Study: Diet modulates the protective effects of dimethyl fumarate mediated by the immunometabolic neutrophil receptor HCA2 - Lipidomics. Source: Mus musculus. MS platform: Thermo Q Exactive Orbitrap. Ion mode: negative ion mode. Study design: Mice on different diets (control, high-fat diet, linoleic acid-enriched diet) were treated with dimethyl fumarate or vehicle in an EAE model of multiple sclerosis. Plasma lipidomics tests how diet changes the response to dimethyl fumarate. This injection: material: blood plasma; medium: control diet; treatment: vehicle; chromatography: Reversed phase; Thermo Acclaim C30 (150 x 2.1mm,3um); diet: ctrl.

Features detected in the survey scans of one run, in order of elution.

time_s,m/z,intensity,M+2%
591,1713.1124,4.7e5,57
591,791.6080,3.7e5,-
591,1781.0999,3.3e5,-
591,1692.1444,2.5e5,-
591,1619.1084,1.9e5,-
591,1849.0874,1.9e5,-
591,1818.1142,1.9e5,-
591,1838.0787,1.9e5,-
591,1634.1361,1.7e5,-
591,2566.6722,1.6e5,-
591,1808.1212,1.6e5,-
591,1616.1696,1.4e5,-
591,2633.6461,1.2e5,-
591,2600.6651,1.2e5,-
591,315.0416,1.1e5,-
591,2623.6509,1.1e5,-
591,1886.1008,1.1e5,-
591,946.5330,1.1e5,-
594,1065.5140,7.3e5,-
594,976.5522,4.9e5,-
594,1032.5400,4.2e5,-
594,919.6178,3.2e5,-
594,1133.5014,2.9e5,-
594,1044.5406,2.3e5,-
594,1687.0949,1.3e5,-
594,935.5861,1.2e5,-
598,708.5478,4.6e5,-
598,845.5287,3.5e5,-
598,832.5143,3.4e5,-
598,1100.5271,2.4e5,-
598,1002.5704,1.7e5,-
598,1001.5676,1.4e5,-
598,1168.5145,1.3e5,-
601,916.5343,3.9e5,-
601,938.5354,2.7e5,-
601,884.5061,1.6e5,-
601,1006.5229,1.5e5,-
601,1074.5098,1.2e5,-
601,918.5465,1.0e5,-
604,873.5509,1.9e5,-
604,702.5455,1.2e5,-
606,948.5568,7.4e5,20
606,762.5673,5.6e5,-
606,1016.5434,4.8e5,-
606,1588.1574,4.3e5,-
606,1088.5270,4.2e5,-
606,790.5409,4.0e5,-
606,1656.1449,3.6e5,-
606,1653.1573,3.6e5,-
606,726.5467,2.8e5,-
606,1084.5294,2.3e5,-
606,1601.1616,2.2e5,-
606,1792.1173,1.9e5,-
606,1596.1586,1.9e5,71
606,1580.1676,1.6e5,-
606,1574.1357,1.4e5,-
606,826.5983,1.2e5,-
606,1224.5025,1.2e5,-
606,1860.1085,1.2e5,-
606,1873.1061,1.2e5,-
606,1022.5471,1.2e5,-
606,1642.1294,1.2e5,-
606,1034.5537,1.1e5,-
606,1010.5112,1.1e5,-
606,1710.1161,9.0e4,-
610,974.5730,6.0e5,-
610,990.5683,5.8e5,23
610,910.5801,3.8e5,-
610,806.5437,3.4e5,-
610,782.5721,3.1e5,-
610,1626.1735,2.9e5,-
610,1156.5145,2.8e5,-
610,1679.1765,2.8e5,-
610,1668.1474,2.4e5,-
610,978.5665,2.4e5,-
610,786.5312,2.1e5,-
610,1746.1576,2.0e5,-
610,924.5896,1.8e5,-
610,1736.1329,1.7e5,-
610,1814.1454,1.5e5,-
610,1046.5549,1.4e5,-
610,1804.1207,1.3e5,-
610,942.5213,1.2e5,-
610,1830.1385,1.2e5,-
610,833.5654,1.1e5,-
610,1060.5686,9.3e4,-
610,1899.1231,7.1e4,-
614,293.1760,4.7e5,-
614,361.1635,4.4e5,-
614,816.5181,4.1e5,-
614,1759.1559,1.6e5,-
614,1733.1538,1.4e5,-
614,1827.1481,1.1e5,-
617,1150.5417,4.2e5,-
617,1718.1638,4.2e5,-
617,895.5806,4.2e5,-
617,808.5509,3.6e5,-
617,1756.1700,3.4e5,-
617,1786.1479,2.6e5,77
617,1648.1867,2.5e5,-
621,1721.1602,6.5e5,-
621,1662.1688,5.3e5,-
621,1688.1848,4.7e5,-
621,960.5953,4.1e5,-
621,1677.1881,4.1e5,-
621,922.6190,3.9e5,-
621,1789.1365,2.7e5,-
621,1704.1496,2.4e5,-
621,1691.1691,2.2e5,-
621,972.5950,1.9e5,-
621,1773.1454,1.5e5,-
623,911.5666,6.5e5,-
623,728.5610,6.3e5,-
623,1749.1296,6.2e5,-
623,955.5551,5.4e5,-
623,914.5365,4.4e5,-
623,1622.1753,4.2e5,-
623,792.5775,3.8e5,-
623,2540.7410,2.4e5,-
623,1817.1145,2.3e5,-
623,877.6469,1.3e5,-
623,543.4424,1.1e5,-
627,1512.1211,7.3e5,-
627,1774.1430,5.8e5,52
627,2440.7097,4.1e5,-
627,1589.1534,4.0e5,-
627,1843.1368,2.7e5,-
627,2471.7580,2.4e5,-
627,2345.7031,2.0e5,96
627,1558.1077,1.8e5,-
627,1630.1349,1.6e5,-
631,728.5245,6.0e5,-
631,2365.6912,4.5e5,91
631,2465.7199,3.9e5,107
631,1535.1741,3.6e5,-
631,1548.1561,2.9e5,-
631,2435.6969,2.2e5,-
631,1574.1689,2.2e5,-
631,1576.1538,1.7e5,-
631,2342.7089,1.2e5,-
635,745.5039,6.8e5,-
635,1647.1497,4.3e5,-
635,1578.1649,4.0e5,-
635,1603.1696,3.5e5,36
635,2463.7121,3.0e5,-
635,1562.1334,2.1e5,-
635,2406.7215,2.1e5,-
635,934.5353,1.9e5,-
635,281.2484,1.8e5,-
635,1646.1531,1.6e5,-
635,846.5881,9.0e4,-
638,1555.1268,5.0e5,-
638,821.5648,4.3e5,-
638,886.5812,3.7e5,-
638,2529.6836,2.8e5,-
638,2396.7221,1.8e5,-
638,673.4809,1.2e5,-
641,1726.1454,5.2e5,-
641,844.6061,4.8e5,-
641,1008.5414,4.5e5,-
641,760.5290,4.0e5,-
641,2486.7100,3.8e5,57
641,812.5431,1.7e5,-
645,1750.1462,5.5e5,-
645,2468.7419,4.8e5,-
645,2442.7282,4.5e5,-
645,808.5510,3.7e5,-
645,858.5256,3.2e5,-
645,767.6092,2.2e5,-
648,1610.1367,4.8e5,-
648,1612.1372,4.4e5,-
648,1689.1848,3.2e5,-
648,2409.7139,2.4e5,-
648,2490.7637,1.6e5,-
648,2414.7404,8.9e4,-
652,898.6189,7.3e5,-
652,1678.2036,6.3e5,49
652,795.5164,4.9e5,-
652,1654.1548,4.6e5,62
652,274.9807,3.4e5,-
652,1681.1700,2.8e5,-
652,741.5902,2.5e5,-
652,1747.1927,2.0e5,-
655,820.5927,6.5e5,-
655,2609.7378,6.0e5,-
655,936.5978,5.1e5,-
655,875.5672,4.0e5,-
655,2499.7775,3.9e5,101
655,700.5281,3.1e5,-
655,1153.5884,2.3e5,-
655,984.5531,2.1e5,-
655,1794.1379,1.7e5,-
655,969.5766,1.3e5,-
658,1058.5539,7.5e5,-
658,1868.1462,7.3e5,53
658,948.5960,6.0e5,-
658,1758.1860,4.5e5,75
658,2568.7650,3.1e5,-
658,912.5520,2.7e5,-
658,840.6113,2.4e5,-
658,2533.7342,1.5e5,-
661,2519.7577,6.9e5,-
661,1778.1671,6.0e5,-
661,2563.7401,4.9e5,-
661,2453.7753,4.6e5,-
661,2521.7627,3.5e5,-
664,1639.2381,5.5e5,-
664,859.6171,5.2e5,-
664,1673.1601,4.5e5,54
664,2497.7733,2.7e5,-
664,2486.7405,1.4e5,-
668,847.5833,6.3e5,-
668,267.0920,6.1e5,-
668,266.8692,5.0e5,-
668,872.6049,3.0e5,-
668,2416.7797,3.0e5,-
668,279.2326,2.8e5,-
668,404.0473,2.6e5,-
668,404.2982,2.4e5,-
668,2418.7611,2.4e5,-
668,699.4958,2.2e5,-
668,266.9721,2.2e5,-
668,2375.7481,2.1e5,-
668,2459.7393,1.9e5,94
668,266.8608,1.3e5,-
668,267.3142,1.1e5,-
671,830.4645,6.8e5,-
671,1606.1561,5.5e5,82
671,831.2156,5.2e5,-
671,830.4419,4.2e5,-
671,2392.7476,3.5e5,55
671,1698.1875,3.4e5,-
671,830.8624,3.2e5,-
671,960.5496,3.0e5,-
671,1660.2033,2.1e5,-
671,837.5424,1.7e5,-
671,274.5343,1.5e5,-
674,1648.1961,2.9e5,-
674,736.5258,2.5e5,-
674,1633.1837,2.4e5,-
674,1129.5915,2.1e5,-
674,1701.1611,2.1e5,-
674,944.5713,1.4e5,-
677,2537.7345,6.9e5,-
677,912.5931,5.0e5,-
677,838.5567,2.7e5,-
677,1604.1815,1.7e5,-
680,2407.7101,6.0e5,-
680,2474.6924,5.0e5,-
680,1391.9282,4.4e5,-
680,2605.7270,2.9e5,-
680,758.5370,1.7e5,-
680,816.5794,7.5e4,-
683,792.5558,7.4e5,-
683,902.5166,6.4e5,-
683,1688.0965,4.9e5,69
683,2542.6828,2.4e5,-
683,1756.0806,2.4e5,-
683,1758.0985,1.9e5,-
683,1676.1509,1.7e5,-
683,2673.7128,1.6e5,-
683,1658.1569,1.6e5,-
683,1742.1349,1.4e5,83
683,1769.1506,1.2e5,-
683,902.5541,1.2e5,-
683,2741.6903,1.2e5,-
683,798.6084,1.1e5,-
683,793.6211,9.9e4,-
683,784.5542,9.5e4,-
686,1888.1334,5.1e5,55
686,888.5499,3.8e5,33
686,970.5041,2.9e5,-
686,1956.1234,2.8e5,60
686,931.5525,2.7e5,-
686,1776.1618,2.0e5,-
686,1049.5738,1.2e5,-
686,1028.5378,1.2e5,-
686,582.5480,1.1e5,-
686,1534.8646,1.1e5,-
686,1480.8897,1.0e5,-
686,829.5821,1.0e5,-
686,1096.5250,1.0e5,-
686,1726.1441,1.0e5,-
686,1810.1233,9.5e4,-
686,916.5724,9.4e4,-
686,1835.1712,8.7e4,-
686,1878.1117,8.6e4,-
689,1170.5319,5.9e5,-
689,1238.5174,3.6e5,-
689,876.5385,3.6e5,-
689,956.5396,2.8e5,47
689,1024.5272,2.4e5,-
689,872.5634,1.8e5,-
689,1092.5130,1.7e5,-
689,2024.1062,1.7e5,-
689,981.5875,1.4e5,-
689,983.5593,1.4e5,-
689,1051.5457,1.3e5,-
689,1116.5613,1.2e5,-
689,940.5525,1.1e5,-
689,1844.1471,9.9e4,-
689,1265.5667,6.1e4,-
689,921.6305,6.1e4,-
693,789.6159,3.4e5,-
693,990.5707,2.8e5,-
693,769.5599,2.4e5,-
693,1306.5048,2.4e5,-
693,908.5983,2.2e5,-
693,1058.5570,1.5e5,-
693,702.5447,1.4e5,-
693,1184.5466,1.2e5,-
693,732.5569,1.0e5,-
696,792.5798,7.3e5,-
696,762.5673,6.3e5,-
696,1528.1341,6.3e5,-
696,1014.4913,5.5e5,-
696,1732.0946,2.8e5,-
696,879.6618,2.3e5,-
696,800.5017,2.2e5,-
696,780.5932,2.1e5,-
696,976.5886,1.4e5,-
696,1508.8479,1.3e5,-
696,850.6460,8.6e4,-
699,889.5866,2.4e5,-
699,818.5362,2.2e5,-
699,712.5303,1.5e5,-
699,934.6165,1.3e5,-
699,974.6128,1.1e5,-
702,980.6766,6.4e5,-
702,788.5831,5.9e5,-
702,762.5109,5.7e5,-
702,1016.5846,5.5e5,-
702,758.5723,5.3e5,-
702,361.1639,5.0e5,-
702,1710.1898,4.8e5,54
702,1622.1350,4.8e5,48
702,886.5819,4.2e5,-
702,1778.1776,3.2e5,55
702,1690.1226,3.1e5,32
702,1084.5718,2.8e5,-
702,1666.2080,2.3e5,-
702,1758.1030,2.1e5,-
702,1734.1925,2.0e5,-
702,954.5696,1.9e5,-
702,890.6302,1.9e5,-
702,1579.1539,1.9e5,-
702,1846.1636,1.8e5,61
702,1022.5557,1.4e5,-
702,1152.5603,1.4e5,-
702,1802.1814,1.3e5,-
702,1826.0897,1.1e5,-
702,1871.1680,9.6e4,-
702,895.6243,8.8e4,-
702,1646.1354,8.7e4,-
702,1652.2235,8.6e4,-
702,1983.1407,8.2e4,-
702,1836.1494,6.6e4,-
702,1078.5670,5.8e4,-
705,1804.1908,7.4e5,57
705,1642.2030,6.4e5,53
705,846.5803,5.7e5,-
705,1692.2216,4.2e5,82
705,1872.1780,4.2e5,70
705,800.5631,4.2e5,-
705,1472.8850,4.0e5,31
705,871.6238,3.2e5,-
705,1630.2096,2.7e5,58
705,1940.1657,2.6e5,80
705,1760.2086,2.6e5,69
705,938.6102,2.6e5,-
705,1828.1972,2.1e5,78
705,932.6029,2.1e5,-
705,726.5471,1.9e5,-
705,900.6360,1.7e5,-
705,1767.1813,1.5e5,-
705,1699.1991,1.5e5,-
705,1677.2296,1.5e5,-
705,1914.1503,1.4e5,65
705,1897.1830,1.4e5,-
705,873.6716,1.4e5,-
705,1727.1835,1.3e5,-
705,1562.1503,1.2e5,-
705,1794.1722,1.1e5,84
705,984.5598,1.1e5,-
705,1054.5577,1.1e5,-
705,986.5696,1.0e5,-
705,1122.5449,8.9e4,-
705,849.5848,8.1e4,-
705,1863.1548,8.0e4,-
705,1721.2199,7.5e4,-
705,1931.1434,7.1e4,-
705,1076.5396,5.8e4,-
705,2051.1297,5.4e4,-
710,910.5212,6.8e5,-
710,1586.1527,6.0e5,58
710,1654.1381,4.2e5,-
710,978.5098,3.9e5,-
710,873.6010,2.4e5,-
710,982.5551,2.2e5,-
710,1006.5993,1.9e5,-
